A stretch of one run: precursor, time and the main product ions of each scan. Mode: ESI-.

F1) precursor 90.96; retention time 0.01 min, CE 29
70.95=1%,71.88=1%,90.71=100%

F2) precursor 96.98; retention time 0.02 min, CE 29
52.67=3%,96.77=100%

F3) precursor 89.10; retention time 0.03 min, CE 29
88.69=100%

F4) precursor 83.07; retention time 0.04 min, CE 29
82.87=100%

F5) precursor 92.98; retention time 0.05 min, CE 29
74.01=1%,92.83=100%

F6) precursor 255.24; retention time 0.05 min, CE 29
170.71=4%,191.96=6%,195.11=2%,196.78=3%,208.88=2%,211.03=2%,215.90=2%,222.92=3%,237.04=27%,238.13=12%,241.07=15%,245.51=12%,255.20=100%

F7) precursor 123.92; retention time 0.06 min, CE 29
61.78=100%,79.15=34%,79.83=61%,104.11=4%,104.94=6%,105.92=2%,123.88=82%

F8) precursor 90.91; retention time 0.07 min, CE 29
58.99=1%,72.89=1%,90.79=100%

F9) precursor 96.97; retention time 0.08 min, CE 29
52.65=3%,96.78=100%

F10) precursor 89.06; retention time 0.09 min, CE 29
87.93=8%,88.79=100%

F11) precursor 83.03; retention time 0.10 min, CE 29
82.67=100%

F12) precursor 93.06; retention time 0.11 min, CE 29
73.89=1%,74.92=1%,92.73=100%

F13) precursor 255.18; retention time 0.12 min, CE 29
110.90=4%,150.21=3%,179.12=13%,185.76=2%,196.12=4%,196.91=5%,199.14=3%,209.02=1%,209.94=12%,211.02=13%,211.89=2%,220.05=5%,225.04=4%,228.21=4%,234.27=5%,237.21=42%,238.53=3%,241.42=8%,244.84=5%,255.33=100%

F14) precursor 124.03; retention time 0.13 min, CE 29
59.80=2%,61.72=100%,79.74=87%,80.74=2%,90.79=2%,96.77=5%,104.88=6%,105.76=3%,123.94=70%

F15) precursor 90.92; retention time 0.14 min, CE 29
90.64=100%

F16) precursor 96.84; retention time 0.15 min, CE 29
52.65=3%,96.78=100%

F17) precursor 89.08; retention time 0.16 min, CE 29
88.74=100%

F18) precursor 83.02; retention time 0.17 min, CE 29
82.07=2%,82.68=100%

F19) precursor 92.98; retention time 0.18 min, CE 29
91.98=11%,92.88=100%

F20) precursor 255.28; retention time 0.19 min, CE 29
148.00=1%,152.91=1%,167.97=1%,183.25=2%,191.23=2%,195.06=1%,210.05=2%,210.91=13%,212.78=3%,227.01=3%,228.78=2%,231.69=4%,235.40=6%,237.10=13%,238.40=5%,239.14=8%,246.06=10%,255.25=100%

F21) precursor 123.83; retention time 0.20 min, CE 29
61.65=100%,79.70=82%,91.98=7%,92.91=6%,104.81=18%,123.99=94%

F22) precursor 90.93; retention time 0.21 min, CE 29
60.94=1%,71.98=1%,72.88=1%,88.98=1%,90.77=100%

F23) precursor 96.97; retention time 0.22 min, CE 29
52.77=4%,96.85=100%

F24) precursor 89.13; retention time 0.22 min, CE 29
88.71=100%

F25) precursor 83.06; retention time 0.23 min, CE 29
82.87=100%

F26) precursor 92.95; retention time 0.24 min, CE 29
60.91=1%,72.93=1%,92.78=100%

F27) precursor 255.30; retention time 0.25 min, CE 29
88.89=9%,108.90=9%,148.92=7%,152.76=6%,154.99=5%,168.95=23%,170.83=7%,181.24=4%,208.93=14%,211.07=59%,212.98=27%,222.85=8%,225.32=9%,226.05=9%,226.87=18%,228.18=16%,230.95=8%,237.23=92%,238.27=14%,246.97=3%,255.38=100%

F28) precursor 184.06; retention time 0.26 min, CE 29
68.68=26%,82.80=5%,88.93=85%,89.66=3%,90.46=3%,91.54=9%,93.00=2%,94.91=3%,98.92=4%,114.82=3%,119.99=24%,120.86=8%,122.93=4%,123.97=6%,132.70=11%,138.77=67%,139.84=20%,140.75=40%,142.76=3%,145.87=7%,147.06=13%,151.95=4%,154.17=3%,155.00=48%,156.05=12%,165.14=100%,166.00=48%,167.01=29%

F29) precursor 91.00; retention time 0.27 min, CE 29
72.91=1%,90.71=100%

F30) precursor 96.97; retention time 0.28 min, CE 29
52.68=4%,96.66=100%

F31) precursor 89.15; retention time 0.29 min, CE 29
70.91=100%

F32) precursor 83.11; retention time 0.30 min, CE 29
82.82=100%

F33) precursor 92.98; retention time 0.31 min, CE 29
72.89=1%,73.97=1%,92.78=100%

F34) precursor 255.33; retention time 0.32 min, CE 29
103.10=5%,110.85=4%,136.98=5%,166.97=3%,169.10=3%,170.89=12%,180.94=5%,185.14=3%,193.06=6%,197.11=2%,199.21=8%,210.97=11%,212.31=4%,224.29=6%,235.71=17%,237.13=39%,238.02=17%,241.88=7%,255.34=100%

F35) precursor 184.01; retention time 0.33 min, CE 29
68.78=19%,88.94=71%,91.90=16%,92.91=8%,95.64=7%,100.85=7%,103.03=6%,106.21=6%,110.95=10%,115.93=11%,120.29=22%,121.08=29%,121.93=6%,122.99=12%,131.82=8%,133.90=6%,138.98=100%,139.92=46%,140.91=75%,146.05=18%,153.11=9%,153.98=13%,155.01=58%,155.99=9%,165.00=64%,166.10=36%,166.90=20%,184.15=16%

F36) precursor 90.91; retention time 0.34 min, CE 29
72.96=1%,90.74=100%

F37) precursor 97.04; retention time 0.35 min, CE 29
52.76=3%,96.71=100%

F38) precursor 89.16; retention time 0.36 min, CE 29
58.93=100%

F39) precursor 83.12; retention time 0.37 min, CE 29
82.66=100%

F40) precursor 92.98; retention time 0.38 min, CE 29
59.91=1%,92.82=100%

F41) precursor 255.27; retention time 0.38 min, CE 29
80.92=4%,124.87=8%,137.97=3%,160.83=4%,164.93=7%,192.92=7%,197.25=2%,210.05=8%,211.14=14%,211.97=5%,214.91=5%,227.29=2%,234.39=2%,237.22=31%,238.36=9%,239.17=4%,255.40=100%

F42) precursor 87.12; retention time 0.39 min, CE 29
86.77=100%

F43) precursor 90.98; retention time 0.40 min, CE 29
59.03=1%,70.90=1%,90.74=100%

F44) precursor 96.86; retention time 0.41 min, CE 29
52.73=3%,96.74=100%

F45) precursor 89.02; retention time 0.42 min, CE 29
58.92=1%,88.82=100%

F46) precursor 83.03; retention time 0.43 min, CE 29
82.09=2%,82.75=100%

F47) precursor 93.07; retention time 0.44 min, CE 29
73.90=1%,92.83=100%

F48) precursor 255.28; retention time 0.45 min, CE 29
88.74=2%,98.00=3%,98.80=6%,127.27=2%,129.95=2%,137.12=2%,187.06=6%,199.08=2%,211.21=11%,212.22=7%,219.28=8%,225.08=7%,226.15=3%,231.00=4%,231.95=2%,236.98=82%,238.13=15%,241.11=17%,244.89=4%,255.16=100%

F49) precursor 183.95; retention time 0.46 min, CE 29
68.78=19%,82.82=4%,88.88=97%,90.71=12%,91.68=11%,103.00=5%,104.95=5%,110.88=16%,114.13=4%,115.81=12%,119.80=28%,120.85=40%,123.13=10%,136.10=13%,136.87=12%,138.33=40%,138.99=100%,139.81=59%,140.95=61%,141.81=5%,144.81=9%,146.94=7%,153.97=10%,154.84=51%,155.93=15%,165.04=95%,165.94=60%,167.01=11%

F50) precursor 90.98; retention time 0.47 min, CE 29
90.71=100%

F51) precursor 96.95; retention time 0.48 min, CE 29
52.74=4%,96.74=100%

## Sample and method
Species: Nicotiana tabacum
Preparation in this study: Lyophilized leaf (6 mg) extracted in methanol with recovery standards on a MicroLab STAR system; split for LC and GC. LC-MS on Thermo LTQ in positive and negative ion modes.
Run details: strain: White Burley; method: LC-MS negative ion mode, Thermo LTQ; material: leaf
Project: M-CMV infected Nicotiana tabacum
Accession: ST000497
